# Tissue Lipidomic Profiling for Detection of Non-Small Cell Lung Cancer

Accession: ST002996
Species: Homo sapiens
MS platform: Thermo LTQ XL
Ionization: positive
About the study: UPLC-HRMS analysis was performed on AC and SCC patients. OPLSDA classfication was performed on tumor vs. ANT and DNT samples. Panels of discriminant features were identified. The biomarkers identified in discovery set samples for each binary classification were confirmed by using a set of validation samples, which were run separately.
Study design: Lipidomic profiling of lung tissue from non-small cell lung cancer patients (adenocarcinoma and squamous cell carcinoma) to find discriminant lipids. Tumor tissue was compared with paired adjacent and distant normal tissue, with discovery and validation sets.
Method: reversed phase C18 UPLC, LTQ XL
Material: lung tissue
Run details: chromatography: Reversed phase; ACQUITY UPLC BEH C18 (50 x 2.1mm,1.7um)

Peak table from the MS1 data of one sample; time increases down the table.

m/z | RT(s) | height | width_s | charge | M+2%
536.170 | 464 | 7.9e3 | 15 | - | -
197.209 | 464 | 6.5e3 | 11 | - | -
212.151 | 464 | 2.6e3 | 16 | - | -
216.159 | 464 | 2.3e3 | 10 | - | -
113.070 | 464 | 1.7e3 | 10 | - | -
130.159 | 465 | 3.2e3 | 12 | - | -
258.172 | 465 | 2.6e3 | 28 | - | -
234.133 | 465 | 2.1e3 | 82 | - | -
388.397 | 465 | 1.8e3 | 14 | - | -
142.948 | 465 | 1.8e3 | 32 | - | -
171.149 | 466 | 4.6e4 | 3 | - | -
193.973 | 466 | 2.4e3 | 33 | - | -
187.128 | 467 | 2.4e3 | 31 | - | -
261.963 | 467 | 1.9e3 | 50 | - | -
392.290 | 468 | 9.1e3 | 17 | - | -
384.336 | 468 | 4.1e3 | 26 | - | -
384.362 | 468 | 3.4e3 | 19 | - | -
280.165 | 469 | 4.4e3 | 7 | 1 | -
64.016 | 469 | 4.4e3 | 4 | - | -
138.056 | 469 | 2.1e3 | 9 | - | -
88.075 | 470 | 4.2e4 | 14 | - | -
429.371 | 470 | 1.8e4 | 9 | 1 | 15
445.365 | 470 | 1.3e4 | 10 | 1 | -
430.384 | 470 | 1.2e4 | 5 | 1 | -
277.128 | 470 | 2.5e3 | 23 | - | -
446.375 | 470 | 2.2e3 | 14 | - | -
452.366 | 470 | 2.0e3 | 7 | - | -
211.086 | 470 | 1.9e3 | 16 | - | -
241.757 | 470 | 1.7e3 | 8 | - | -
144.102 | 471 | 3.5e3 | 15 | - | -
443.399 | 471 | 2.6e3 | 44 | - | -
430.378 | 473 | 1.1e4 | 11 | 1 | -
429.376 | 473 | 8.0e3 | 12 | - | -
452.359 | 473 | 3.1e3 | 12 | - | -
782.575 | 473 | 2.5e3 | 5 | - | -
757.563 | 473 | 2.4e3 | 8 | - | -
103.111 | 474 | 6.7e4 | 7 | - | -
85.058 | 474 | 2.0e4 | 9 | - | -
199.142 | 474 | 4.3e3 | 4 | - | -
90.976 | 474 | 3.4e3 | 11 | - | -
384.330 | 474 | 2.5e3 | 15 | - | -
485.359 | 474 | 2.1e3 | 13 | - | -
414.273 | 474 | 2.0e3 | 36 | - | -
384.367 | 474 | 1.8e3 | 5 | - | -
445.372 | 475 | 6.2e3 | 12 | - | -
100.075 | 475 | 3.3e3 | 9 | - | -
98.071 | 475 | 2.1e3 | 19 | - | -
104.070 | 475 | 2.0e3 | 13 | - | -
61.064 | 476 | 4.9e4 | 9 | - | -
124.039 | 476 | 3.5e3 | 5 | - | -
239.148 | 476 | 2.0e3 | 45 | - | -
60.044 | 477 | 3.4e4 | 5 | - | -
69.044 | 477 | 2.9e4 | 26 | - | -
105.042 | 477 | 8.8e3 | 33 | - | -
197.212 | 477 | 7.4e3 | 18 | - | -
429.793 | 477 | 2.9e3 | 10 | - | -
432.235 | 477 | 2.6e3 | 16 | - | -
111.055 | 477 | 2.3e3 | 48 | - | -
302.308 | 477 | 2.3e3 | 25 | - | -
618.897 | 477 | 2.2e3 | 11 | - | -
136.062 | 477 | 2.2e3 | 11 | - | -
249.146 | 477 | 1.8e3 | 21 | - | -
756.550 | 478 | 5.8e3 | 17 | 1 | -
384.340 | 478 | 4.9e3 | 29 | - | -
72.080 | 478 | 4.2e3 | 39 | - | -
218.141 | 478 | 4.0e3 | 14 | - | -
386.358 | 478 | 2.9e3 | 7 | - | -
730.544 | 478 | 1.9e3 | 11 | 1 | -
158.964 | 479 | 3.2e4 | 35 | - | -
330.340 | 479 | 4.4e3 | 25 | - | -
123.094 | 479 | 2.8e3 | 17 | - | -
124.075 | 479 | 2.4e3 | 18 | - | -
125.987 | 479 | 2.2e3 | 4 | - | -
279.153 | 479 | 1.7e3 | 13 | - | -
290.200 | 480 | 6.0e3 | 91 | - | -
967.013 | 480 | 2.1e3 | 29 | - | -
116.070 | 480 | 1.7e3 | 34 | - | -
123.089 | 481 | 4.1e3 | 11 | - | -
171.151 | 481 | 3.1e3 | 5 | - | -
120.044 | 481 | 2.5e3 | 63 | - | -
730.534 | 482 | 2.8e3 | 15 | - | -
149.022 | 482 | 1.9e3 | 4 | - | -
187.128 | 483 | 2.3e3 | 19 | - | -
261.963 | 483 | 1.7e3 | 10 | - | -
197.128 | 484 | 2.6e4 | 8 | - | -
170.066 | 484 | 1.0e4 | 58 | - | -
136.061 | 484 | 8.0e3 | 14 | - | -
199.139 | 484 | 3.6e3 | 10 | - | -
350.269 | 484 | 2.3e3 | 29 | - | -
97.076 | 484 | 1.8e3 | 8 | - | -
79.021 | 486 | 5.3e4 | 24 | - | -
197.214 | 486 | 6.5e3 | 10 | - | -
227.166 | 486 | 4.9e3 | 20 | - | -
370.295 | 486 | 1.9e3 | 22 | - | -
236.115 | 486 | 1.8e3 | 18 | - | -
123.096 | 486 | 1.8e3 | 17 | - | -
338.334 | 487 | 3.2e3 | 22 | - | -
149.022 | 487 | 2.8e3 | 9 | - | -
429.778 | 487 | 2.6e3 | 5 | - | -
966.994 | 487 | 2.2e3 | 5 | - | -
103.111 | 488 | 7.2e4 | 5 | - | -
200.127 | 488 | 2.4e3 | 19 | - | -
214.092 | 488 | 1.9e3 | 6 | - | -
434.328 | 488 | 1.7e3 | 9 | - | -
832.592 | 489 | 3.0e3 | 15 | - | -
125.071 | 489 | 1.9e3 | 8 | - | -
413.270 | 490 | 6.9e3 | 19 | - | -
197.217 | 490 | 6.6e3 | 6 | - | -
186.045 | 490 | 4.5e3 | 32 | - | -
384.358 | 490 | 4.4e3 | 17 | - | -
100.112 | 491 | 6.0e3 | 31 | - | -
149.023 | 491 | 2.6e3 | 41 | - | -
123.056 | 491 | 2.2e3 | 9 | - | -
339.348 | 491 | 1.8e3 | 30 | - | -
244.193 | 492 | 4.2e3 | 17 | - | -
124.095 | 492 | 3.2e3 | 8 | - | -
806.569 | 493 | 4.2e4 | 12 | 1 | 11
88.075 | 493 | 4.0e4 | 13 | - | -
123.090 | 494 | 4.6e3 | 17 | - | -
280.166 | 494 | 2.9e3 | 27 | - | -
554.556 | 494 | 2.2e3 | 10 | - | -
135.002 | 494 | 1.9e3 | 74 | - | -
245.194 | 494 | 1.8e3 | 10 | - | -
199.129 | 494 | 1.8e3 | 16 | - | -
103.111 | 495 | 7.4e4 | 6 | - | -
128.070 | 495 | 2.0e3 | 35 | - | -
318.303 | 495 | 1.8e3 | 13 | - | -
242.177 | 496 | 6.1e3 | 6 | - | -
195.124 | 496 | 4.8e3 | 15 | - | -
532.475 | 496 | 4.0e3 | 7 | - | -
227.083 | 496 | 2.6e3 | 36 | - | -
782.572 | 496 | 1.9e3 | 6 | - | -
412.376 | 496 | 1.9e3 | 41 | - | -
492.474 | 496 | 1.8e3 | 13 | - | -
384.324 | 496 | 1.7e3 | 34 | - | -
554.547 | 497 | 3.1e3 | 15 | - | -
97.075 | 497 | 3.0e3 | 31 | - | -
79.075 | 498 | 1.6e4 | 108 | - | -
510.485 | 498 | 8.6e3 | 14 | 1 | -
510.493 | 498 | 4.9e3 | 12 | 1 | -
124.075 | 498 | 2.9e3 | 10 | - | -
833.583 | 498 | 2.4e3 | 31 | - | -
218.211 | 498 | 1.9e3 | 13 | - | -
726.567 | 500 | 4.4e3 | 8 | - | -
532.466 | 500 | 4.2e3 | 16 | 1 | -
833.594 | 500 | 2.8e3 | 18 | - | -
72.055 | 500 | 2.7e3 | 22 | - | -
97.039 | 500 | 2.0e3 | 61 | - | -
228.159 | 500 | 2.0e3 | 16 | - | -
78.176 | 501 | 4.1e4 | 13 | - | -
60.044 | 501 | 3.9e4 | 26 | - | -
78.288 | 501 | 1.2e4 | 6 | - | -
199.133 | 501 | 5.6e3 | 15 | - | -
168.124 | 501 | 5.5e3 | 6 | - | -
382.330 | 501 | 1.9e3 | 42 | - | -
429.402 | 501 | 1.7e3 | 8 | - | -
59.060 | 502 | 7.7e4 | 12 | - | -
725.553 | 502 | 1.2e4 | 11 | 1 | -
706.592 | 502 | 2.6e3 | 9 | - | -
706.506 | 502 | 2.2e3 | 11 | - | -
184.985 | 502 | 2.0e3 | 21 | - | -
226.151 | 502 | 2.0e3 | 10 | - | -
53.727 | 502 | 1.7e3 | 16 | - | -
103.111 | 503 | 7.7e4 | 20 | 1 | -
61.064 | 503 | 6.4e4 | 11 | - | -
197.215 | 503 | 5.9e3 | 5 | - | -
832.581 | 503 | 5.5e3 | 18 | - | -
273.490 | 503 | 4.3e3 | 7 | - | -
258.172 | 503 | 3.3e3 | 16 | - | -
729.530 | 503 | 3.2e3 | 10 | - | -
422.307 | 503 | 3.2e3 | 29 | - | -
386.357 | 503 | 3.1e3 | 16 | - | -
86.096 | 503 | 2.6e3 | 19 | - | -
160.181 | 503 | 2.1e3 | 6 | - | -
158.081 | 503 | 1.8e3 | 12 | - | -
728.517 | 504 | 8.6e3 | 9 | 1 | -
725.563 | 504 | 6.9e3 | 7 | - | -
88.050 | 504 | 3.4e3 | 14 | - | -
709.546 | 504 | 3.3e3 | 10 | - | -
414.267 | 504 | 2.1e3 | 25 | - | -
78.505 | 505 | 2.7e4 | 11 | - | -
103.122 | 505 | 6.7e3 | 13 | - | -
199.135 | 505 | 5.9e3 | 17 | - | -
138.091 | 505 | 2.0e3 | 36 | - | -
225.148 | 506 | 2.2e4 | 75 | - | -
728.526 | 506 | 4.7e3 | 15 | - | -
205.088 | 506 | 2.7e3 | 13 | - | -
967.063 | 506 | 2.4e3 | 22 | - | -
708.541 | 507 | 1.7e4 | 14 | - | -
72.080 | 507 | 4.0e3 | 46 | - | -
393.289 | 507 | 2.0e3 | 27 | - | -
78.617 | 507 | 2.0e3 | 10 | - | -
384.327 | 507 | 1.9e3 | 14 | - | -
197.213 | 508 | 8.0e3 | 14 | - | -
328.287 | 508 | 6.1e3 | 16 | - | -
618.931 | 508 | 2.3e3 | 6 | - | -
225.150 | 509 | 8.5e3 | 6 | - | -
164.091 | 509 | 3.3e3 | 12 | - | -
204.123 | 509 | 1.9e3 | 35 | - | -
116.143 | 510 | 2.4e4 | 35 | - | -
